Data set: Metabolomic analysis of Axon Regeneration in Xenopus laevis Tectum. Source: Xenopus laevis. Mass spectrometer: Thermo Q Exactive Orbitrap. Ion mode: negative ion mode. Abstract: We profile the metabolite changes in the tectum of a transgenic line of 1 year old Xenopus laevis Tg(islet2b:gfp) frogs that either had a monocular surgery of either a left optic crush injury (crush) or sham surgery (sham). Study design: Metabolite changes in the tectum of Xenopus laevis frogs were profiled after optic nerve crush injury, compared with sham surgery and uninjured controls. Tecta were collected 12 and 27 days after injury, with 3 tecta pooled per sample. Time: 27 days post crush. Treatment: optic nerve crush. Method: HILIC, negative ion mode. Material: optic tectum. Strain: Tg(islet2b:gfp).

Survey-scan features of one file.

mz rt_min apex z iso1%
164.8353 11.39 6.2e4 - -
188.9712 11.39 3.1e4 - -
127.0002 11.39 1.8e4 - -
421.2270 11.39 1.7e4 - -
170.8701 11.39 1.4e4 - -
158.8459 11.39 1.3e4 - -
208.9342 11.39 1.1e4 - -
170.8325 11.39 7.6e3 - -
248.9605 11.39 6.8e3 - -
128.9585 11.39 6.6e3 - -
166.8324 11.39 5.6e3 - -
112.9844 11.41 3.8e4 - -
136.8620 11.41 2.9e4 - -
164.8354 11.51 1.0e5 - -
105.0182 11.51 8.4e4 - -
80.9736 11.51 6.2e4 - -
174.9555 11.51 4.6e4 - -
188.9712 11.51 3.3e4 - -
180.9725 11.51 2.4e4 - -
119.0339 11.51 2.4e4 - -
127.0003 11.51 2.3e4 - -
92.0058 11.51 2.0e4 - -
170.8702 11.51 1.9e4 - -
102.9557 11.51 1.8e4 - -
190.9279 11.51 1.5e4 - -
164.9265 11.51 1.5e4 - -
421.2272 11.51 1.5e4 - -
204.9437 11.51 1.3e4 - -
242.9435 11.51 1.2e4 - -
172.8672 11.51 1.2e4 - -
84.9499 11.51 1.2e4 - -
136.8609 11.51 1.1e4 - -
248.9605 11.51 9.4e3 - -
94.9893 11.51 9.0e3 - -
256.9593 11.51 8.7e3 - -
180.8990 11.51 8.0e3 - -
194.9882 11.51 5.7e3 - -
107.9927 11.51 5.3e3 - -
132.8668 11.53 1.2e5 - -
134.8639 11.53 6.8e4 - -
138.8592 11.53 5.8e3 - -
286.0811 11.53 5.2e3 - -
105.9593 11.60 1.1e4 - -
155.8733 11.60 9.3e3 - -
158.8459 11.61 3.1e4 - -
166.8324 11.61 1.7e4 - -
161.8416 11.61 1.6e4 - -
187.8604 11.61 1.6e4 - -
170.8325 11.61 1.0e4 - -
159.8443 11.61 9.8e3 - -
286.0811 11.70 1.1e4 - -
102.9556 11.70 8.2e3 - -
132.8669 11.72 7.6e4 - -
82.9529 11.72 6.3e4 - -
158.8459 11.72 3.1e4 - -
134.8651 11.72 3.1e4 - -
174.9554 11.72 2.8e4 - -
208.9343 11.72 2.2e4 - -
180.9725 11.72 2.0e4 - -
187.8605 11.72 1.7e4 - -
166.8324 11.72 1.6e4 - -
127.0003 11.72 1.5e4 - -
128.9586 11.72 1.5e4 - -
189.8575 11.72 1.4e4 - -
188.9712 11.72 1.4e4 - -
170.8701 11.72 1.1e4 - -
248.9606 11.72 1.0e4 - -
421.2270 11.72 7.7e3 - -
172.8672 11.72 7.5e3 - -
170.8326 11.72 7.5e3 - -
170.9435 11.72 6.0e3 - -
190.9280 11.72 6.0e3 - -
194.9882 11.72 5.7e3 - -
242.9436 11.72 5.5e3 - -
178.9424 11.72 5.4e3 - -
212.9788 11.72 5.4e3 - -
262.9763 11.72 4.8e3 - -
193.8150 11.74 1.3e4 - -
119.9459 11.74 6.1e3 - -
196.8108 11.74 5.1e3 - -
286.0811 11.77 1.2e4 - -
80.9736 11.79 1.2e5 - -
208.0643 11.79 9.3e4 - -
84.9499 11.79 8.0e4 - -
132.8669 11.79 6.3e4 - -
201.8016 11.79 3.6e4 - -
92.0058 11.79 3.3e4 - -
255.8222 11.79 3.2e4 - -
119.0339 11.79 3.0e4 - -
92.9268 11.79 2.5e4 - -
258.0467 11.79 2.2e4 - -
180.9724 11.79 2.0e4 - -
193.8151 11.79 1.7e4 - -
127.0003 11.79 1.7e4 - -
221.8522 11.79 1.6e4 - -
259.8164 11.79 1.5e4 - -
163.8387 11.79 1.3e4 - -
219.8550 11.79 1.1e4 - -
159.8444 11.79 1.1e4 - -
210.9313 11.79 6.2e3 - -
244.9854 11.79 5.5e3 - -
140.9852 11.79 5.3e3 - -
204.9437 11.79 5.2e3 - -
105.0173 11.84 5.9e3 - -
132.8668 11.91 7.2e4 - -
256.0496 11.91 6.6e4 1 11
105.0182 11.91 6.2e4 - -
84.9499 11.91 5.6e4 - -
187.8604 11.91 3.8e4 - -
257.8193 11.91 2.9e4 - -
255.8222 11.91 2.6e4 - -
102.9556 11.91 2.4e4 - -
174.9554 11.91 2.2e4 - -
189.8576 11.91 2.2e4 - -
166.8324 11.91 2.1e4 - -
161.8416 11.91 2.0e4 - -
128.9586 11.91 1.7e4 - -
193.8151 11.91 1.6e4 - -
93.0067 11.91 1.2e4 - -
209.0676 11.91 1.1e4 - -
381.1604 11.91 6.8e3 - -
180.8990 11.91 6.0e3 - -
188.8969 11.93 4.9e3 - -
158.8459 11.96 1.4e4 - -
80.9736 12.00 3.6e4 - -
128.9585 12.02 4.8e3 - -
132.8668 12.07 7.1e4 - -
134.8638 12.07 4.3e4 - -
173.0906 12.07 3.3e4 - -
158.8459 12.07 3.2e4 - -
136.8621 12.07 1.9e4 - -
166.8324 12.07 1.6e4 1 12
188.8969 12.07 7.2e3 - -
135.9700 12.07 6.5e3 - -
167.9309 12.07 5.6e3 - -
204.9436 12.07 5.0e3 - -
255.8222 12.09 2.3e4 - -
193.8150 12.09 1.3e4 - -
155.8733 12.09 8.3e3 - -
190.8940 12.09 6.3e3 - -
257.8193 12.14 2.2e4 - -
214.1346 12.14 1.1e4 - -
186.1030 12.14 9.7e3 1 13
198.8079 12.14 7.6e3 - -
166.9148 12.14 6.1e3 - -
132.8668 12.19 8.2e4 - -
134.8639 12.19 5.2e4 - -
218.0932 12.19 5.1e4 1 14
84.9499 12.19 4.7e4 - -
158.8459 12.19 4.7e4 - -
187.8604 12.19 4.5e4 - -
258.0466 12.19 3.8e4 1 14
134.8650 12.19 3.3e4 - -
189.8575 12.19 3.1e4 - -
166.8324 12.19 2.4e4 - -
174.9554 12.19 2.0e4 - -
92.0058 12.19 1.8e4 - -
163.8387 12.19 1.8e4 - -
188.9712 12.19 1.1e4 - -
127.0002 12.19 1.0e4 - -
381.1604 12.19 9.3e3 - -
136.8609 12.19 8.7e3 - -
148.0065 12.19 7.4e3 - -
180.8990 12.19 6.8e3 - -
92.9268 12.19 5.3e3 - -
112.9844 12.23 8.9e4 - -
132.8668 12.26 1.1e5 - -
187.8604 12.26 6.8e4 - -
158.8459 12.26 6.7e4 - -
189.8575 12.26 4.4e4 - -
174.9554 12.26 3.1e4 - -
170.8701 12.26 2.3e4 - -
286.0811 12.26 1.7e4 - -
219.8550 12.26 1.7e4 - -
190.9279 12.26 1.6e4 - -
221.8521 12.26 1.6e4 - -
172.8672 12.26 1.4e4 - -
204.9437 12.26 1.3e4 - -
184.8859 12.26 1.1e4 - -
136.8609 12.26 9.6e3 - -
170.9435 12.26 7.1e3 - -
194.9148 12.26 6.3e3 - -
223.8491 12.26 6.0e3 - -
186.8830 12.26 5.6e3 - -
138.8592 12.26 5.3e3 - -
218.9595 12.26 5.0e3 - -
262.9763 12.26 5.0e3 - -
208.0643 12.28 1.2e5 - -
235.0835 12.28 6.8e4 1 12
210.0613 12.28 3.9e4 1 12
158.9902 12.28 1.1e4 - -
209.8333 12.28 6.3e3 - -
244.9853 12.28 5.2e3 - -
256.0496 12.30 1.3e5 1 12
82.9528 12.30 1.1e5 - -
105.0181 12.30 5.4e4 - -
257.8193 12.30 3.7e4 - -
255.8222 12.30 3.4e4 - -
136.8621 12.30 2.6e4 - -
180.9724 12.30 2.3e4 - -
127.0002 12.30 1.6e4 - -
248.9605 12.30 1.3e4 - -
259.8164 12.30 1.2e4 - -
155.8733 12.30 1.1e4 - -
119.0339 12.30 1.1e4 - -
200.1188 12.30 8.9e3 - -
140.9118 12.30 6.8e3 - -
259.0500 12.30 5.7e3 - -
105.9593 12.30 5.6e3 - -
316.9480 12.30 5.3e3 - -
129.9747 12.30 4.9e3 - -
142.9089 12.30 4.8e3 - -
164.8353 12.36 1.2e5 - -
105.0182 12.36 9.9e4 - -
80.9736 12.36 6.5e4 - -
84.9499 12.36 4.9e4 - -
132.8668 12.36 4.9e4 - -
187.8604 12.36 2.9e4 - -
189.8575 12.36 1.9e4 - -
102.9556 12.36 1.6e4 - -
221.8521 12.36 1.4e4 - -
180.9724 12.36 1.4e4 - -
174.9554 12.36 1.3e4 - -
119.0339 12.36 1.2e4 - -
166.8324 12.36 1.2e4 - -
127.0002 12.36 7.9e3 - -
92.9268 12.36 7.2e3 - -
94.9893 12.36 5.9e3 - -
188.8969 12.40 9.0e3 - -
212.9788 12.40 5.1e3 - -
132.8668 12.50 1.7e4 - -
84.9499 12.59 6.3e4 - -
134.8638 12.59 3.8e4 - -
82.9706 12.59 3.2e4 - -
207.8363 12.59 2.0e4 - -
136.8618 12.59 1.3e4 - -
127.0002 12.59 1.2e4 - -
198.8079 12.59 1.1e4 - -
190.8940 12.59 8.3e3 - -
256.9195 12.59 5.7e3 - -
173.0907 12.61 7.0e4 - -
209.0677 12.61 2.3e4 - -
200.8050 12.61 1.1e4 - -
219.0966 12.61 9.4e3 - -
129.9748 12.61 4.9e3 - -
441.6816 12.63 1.7e4 - -
443.6786 12.63 9.6e3 - -
437.6877 12.63 8.6e3 - -
256.8220 12.63 6.9e3 - -
257.8193 12.66 1.3e5 - -
132.8668 12.66 1.3e5 - -
201.8016 12.66 1.3e5 - -
105.0182 12.66 1.0e5 1 4
80.9736 12.66 9.1e4 - -
134.8640 12.66 8.8e4 - -
218.0932 12.66 8.4e4 - -
235.0836 12.66 8.1e4 1 10
210.0614 12.66 6.7e4 - -
158.8459 12.66 6.6e4 - -
221.8521 12.66 6.1e4 - -
193.8151 12.66 6.0e4 - -
219.8550 12.66 6.0e4 - -
205.8393 12.66 5.6e4 - -
207.8364 12.66 5.6e4 - -
134.8649 12.66 5.1e4 - -
187.8604 12.66 5.0e4 - -
180.9724 12.66 4.5e4 - -
259.8164 12.66 4.3e4 - -
128.9585 12.66 3.4e4 - -
92.0058 12.66 3.3e4 - -
189.8575 12.66 3.3e4 - -
136.8621 12.66 3.2e4 - -
166.8324 12.66 3.2e4 - -
161.8416 12.66 2.7e4 - -
127.0002 12.66 2.7e4 - -
248.9605 12.66 2.3e4 - -
223.8492 12.66 2.0e4 - -
119.0339 12.66 1.9e4 - -
174.9554 12.66 1.9e4 - -
170.8701 12.66 1.9e4 - -
209.8334 12.66 1.8e4 - -
381.1604 12.66 1.8e4 - -
92.9268 12.66 1.5e4 - -
93.0067 12.66 1.4e4 - -
190.9279 12.66 1.4e4 - -
136.8609 12.66 1.4e4 - -
140.9118 12.66 1.3e4 - -
186.1031 12.66 1.3e4 1 10
159.8444 12.66 1.2e4 - -
200.1189 12.66 1.2e4 - -
164.9265 12.66 1.1e4 - -
188.9712 12.66 1.1e4 - -
214.1346 12.66 1.1e4 1 16
203.7987 12.66 1.1e4 - -
91.0021 12.66 1.1e4 - -
148.0065 12.66 1.1e4 - -
135.9700 12.66 1.0e4 - -
194.9882 12.66 1.0e4 - -
119.9459 12.66 1.0e4 - -
155.8733 12.66 9.7e3 - -
142.9089 12.66 9.7e3 - -
94.9239 12.66 9.6e3 - -
204.9437 12.66 9.6e3 - -
262.9763 12.66 9.6e3 - -
172.8672 12.66 9.6e3 - -
330.9639 12.66 9.5e3 - -
253.8269 12.66 9.0e3 - -
258.8191 12.66 8.8e3 - -
184.8859 12.66 8.8e3 - -
170.9435 12.66 7.3e3 - -
180.8990 12.66 7.0e3 - -
179.8412 12.66 6.3e3 - -
316.9481 12.66 6.1e3 - -
177.8441 12.66 6.0e3 - -
264.9347 12.66 5.8e3 - -
186.8830 12.66 5.8e3 - -
196.9465 12.66 5.6e3 - -
203.9468 12.66 5.6e3 - -
150.9407 12.66 5.4e3 - -
298.0965 12.66 5.4e3 - -
105.9593 12.66 5.3e3 - -
194.9148 12.66 5.3e3 - -
261.8134 12.66 5.2e3 - -
206.9442 12.66 5.1e3 - -
94.9893 12.70 7.9e3 - -
188.8969 12.71 1.1e4 - -
166.9148 12.71 7.5e3 - -
160.8412 12.80 1.1e5 - -
187.8604 12.80 6.3e3 - -
84.9499 12.82 2.4e4 - -
255.8223 12.85 1.3e5 - -
257.8194 12.85 1.3e5 - -
105.0182 12.85 1.0e5 - -
132.8669 12.85 8.3e4 - -
221.8522 12.85 6.6e4 - -
84.9499 12.85 5.1e4 - -
205.8393 12.85 4.8e4 - -
207.8364 12.85 4.3e4 - -
259.8165 12.85 4.2e4 - -
82.9707 12.85 3.4e4 - -
158.8459 12.85 3.3e4 - -
441.6816 12.85 3.1e4 - -
180.9724 12.85 2.8e4 - -
136.8621 12.85 2.4e4 - -
128.9586 12.85 2.3e4 - -
119.0339 12.85 2.2e4 - -
127.0003 12.85 2.2e4 - -
223.8492 12.85 2.2e4 - -
102.9557 12.85 2.1e4 - -
161.8416 12.85 2.1e4 - -
92.9268 12.85 1.9e4 - -
443.6786 12.85 1.6e4 - -
381.1604 12.85 1.6e4 1 21
94.9239 12.85 1.4e4 - -
189.8575 12.85 1.3e4 - -
159.8443 12.85 1.3e4 - -
248.9606 12.85 1.3e4 - -
135.9700 12.85 1.1e4 - -
94.9893 12.85 1.0e4 - -
200.1189 12.85 9.8e3 - -
162.8412 12.85 9.6e3 - -
174.9554 12.85 9.4e3 - -
142.9089 12.85 8.2e3 - -
256.8221 12.85 8.2e3 - -
107.9927 12.85 7.7e3 - -
194.9882 12.85 7.5e3 - -
170.8702 12.85 7.5e3 - -
467.7158 12.85 7.1e3 - -
262.9764 12.85 6.9e3 - -
119.9459 12.85 6.6e3 - -
265.8511 12.85 5.7e3 - -
203.9468 12.85 4.9e3 - -
179.8406 12.85 4.8e3 - -
256.0496 12.87 1.1e5 1 11
80.9736 12.87 9.4e4 - -
210.0614 12.87 6.2e4 - -
218.0932 12.87 5.9e4 1 11
235.0836 12.87 5.2e4 1 10
209.8334 12.87 1.5e4 - -
163.8387 12.87 1.1e4 - -
214.1346 12.87 1.0e4 - -
186.1031 12.87 8.9e3 - -
203.7986 12.87 8.4e3 - -
136.8610 12.87 8.3e3 - -
253.8270 12.87 8.3e3 - -
469.7128 12.87 7.1e3 - -
177.8442 12.87 7.0e3 - -
182.0220 12.87 6.2e3 - -
170.9435 12.87 6.1e3 - -
188.9712 12.87 6.0e3 - -
190.9279 12.87 5.9e3 - -
279.8668 12.87 5.8e3 - -
123.9010 12.87 5.3e3 - -
236.0959 12.87 5.0e3 - -
172.8672 12.87 5.0e3 - -
180.8990 12.87 4.9e3 - -
137.0082 12.87 4.8e3 - -
217.8598 12.87 4.8e3 - -
222.0801 12.87 4.8e3 - -
134.8639 12.91 5.3e4 - -
